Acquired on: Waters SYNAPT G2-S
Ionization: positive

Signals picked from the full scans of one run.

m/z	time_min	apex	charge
337.088	21.23	3.8e2	-
1099.291	21.26	7.0e2	-
1098.284	21.26	5.3e2	-
268.295	21.26	4.2e2	-
751.218	21.28	4.2e2	-
1025.286	21.28	5.4e2	-
237.054	21.30	4.0e2	-
236.058	21.31	7.5e2	-
336.092	21.31	7.5e2	-
442.168	21.32	4.8e2	-
715.053	21.32	3.7e2	-
911.233	21.32	3.7e2	-
762.209	21.36	6.6e2	1
984.244	21.39	5.3e2	-
688.194	21.39	5.9e2	-
836.219	21.39	7.1e2	-
554.043	21.39	4.8e2	-
552.050	21.39	4.2e2	-
182.188	21.39	3.9e2	-
415.027	21.40	4.2e2	-
326.370	21.44	3.8e2	-
1130.309	21.45	4.8e2	-
468.969	21.45	4.1e2	-
1169.317	21.46	8.5e2	-
1132.288	21.46	6.3e2	-
1098.308	21.46	4.8e2	-
1099.287	21.46	4.5e2	-
1099.299	21.47	6.4e2	1
1172.325	21.47	5.0e2	1
1058.274	21.48	6.3e2	-
984.245	21.48	6.1e2	1
605.052	21.48	6.0e2	-
539.151	21.48	4.9e2	-
689.181	21.49	4.0e2	-
466.975	21.49	6.1e2	-
836.215	21.52	8.7e2	-
1058.261	21.52	5.1e2	-
733.979	21.52	4.0e2	-
551.619	21.52	3.8e2	-
1131.289	21.53	8.4e2	-
1190.071	21.53	4.0e2	-
1196.066	21.54	4.1e2	-
362.361	21.56	5.1e2	-
1194.070	21.57	4.5e2	-
129.034	21.57	3.8e2	-
103.019	21.60	4.3e2	-
952.259	21.60	4.0e2	-
715.046	21.62	3.9e2	-
1057.256	21.63	5.6e2	-
281.045	21.63	4.9e2	-
393.043	21.64	6.7e2	-
519.128	21.64	5.2e2	-
877.245	21.64	8.0e2	1
1025.279	21.64	7.0e2	-
710.190	21.64	4.9e2	-
1196.052	21.64	4.6e2	-
550.620	21.65	5.1e2	-
1131.289	21.65	7.3e2	-
1169.299	21.65	4.2e2	-
1174.310	21.69	4.5e2	-
552.051	21.69	4.3e2	-
326.371	21.70	3.7e2	-
442.054	21.73	3.7e2	-
1172.315	21.73	7.7e2	1
689.188	21.74	5.5e2	-
711.052	21.74	3.7e2	-
751.224	21.74	4.6e2	-
763.202	21.74	3.9e2	-
609.042	21.76	4.5e2	-
1025.267	21.76	4.3e2	-
1173.307	21.76	6.0e2	-
1192.056	21.76	4.1e2	-
877.254	21.77	4.2e2	-
1194.056	21.80	4.2e2	-
689.186	21.81	4.2e2	-
487.499	21.84	7.8e2	-
240.265	21.84	6.6e2	-
910.242	21.84	5.9e2	-
713.050	21.84	5.3e2	-
464.972	21.84	4.4e2	-
268.295	21.84	4.1e2	-
711.058	21.85	4.0e2	-
1198.066	21.86	4.4e2	-
1098.286	21.88	5.1e2	-
951.265	21.90	6.9e2	-
1128.280	21.91	8.1e2	-
448.042	21.92	7.4e2	-
355.067	21.93	5.0e2	-
1025.288	21.93	5.0e2	-
133.029	21.93	4.5e2	-
503.097	21.93	4.3e2	-
191.069	21.93	6.7e2	-
763.204	21.93	4.3e2	-
715.047	21.93	4.1e2	-
92.999	21.93	3.8e2	-
355.062	21.94	6.1e2	-
103.019	21.95	4.9e2	-
1194.069	21.95	3.9e2	-
237.054	21.96	5.3e2	-
910.234	21.97	8.6e2	-
